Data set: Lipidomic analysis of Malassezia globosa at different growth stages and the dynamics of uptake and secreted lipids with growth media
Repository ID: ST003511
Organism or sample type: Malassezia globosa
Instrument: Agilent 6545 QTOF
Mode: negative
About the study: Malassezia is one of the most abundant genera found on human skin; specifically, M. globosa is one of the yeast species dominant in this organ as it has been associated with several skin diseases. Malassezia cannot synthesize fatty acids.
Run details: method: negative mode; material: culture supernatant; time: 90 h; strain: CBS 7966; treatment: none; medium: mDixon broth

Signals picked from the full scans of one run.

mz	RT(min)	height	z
116.025	9.82	1.2e3	-
451.294	9.83	1.3e3	-
234.026	9.84	1.1e3	-
104.001	9.87	9.8e2	-
231.014	9.87	1.3e3	-
262.039	9.88	9.7e2	-
235.023	9.89	1.2e3	-
246.026	9.96	1.8e3	-
217.035	9.96	9.9e2	-
104.021	9.96	9.3e2	-
116.928	9.98	9.6e2	-
207.011	9.99	1.1e3	-
220.028	9.99	9.1e2	-
220.012	10.01	1.2e3	-
177.003	10.01	1.0e3	-
232.013	10.01	2.4e3	-
263.035	10.01	9.1e2	-
245.030	10.02	1.1e3	-
202.998	10.02	1.0e3	-
231.012	10.03	1.0e3	-
247.025	10.04	1.9e3	-
161.004	10.04	1.1e3	-
190.019	10.04	1.8e3	-
160.009	10.04	9.1e2	-
186.007	10.09	2.3e3	-
489.316	10.10	1.4e3	-
112.007	10.10	1.3e3	-
202.999	10.11	9.1e2	-
177.017	10.12	1.0e3	-
145.016	10.12	9.4e2	-
207.010	10.12	9.4e2	-
104.997	10.14	1.3e3	-
136.862	10.16	1.3e3	-
148.008	10.16	9.1e2	-
170.833	10.19	1.8e3	-
383.355	10.20	1.4e3	-
132.923	10.21	1.6e3	-
247.061	10.21	1.1e3	-
337.207	10.22	1.0e3	-
191.016	10.23	1.8e3	-
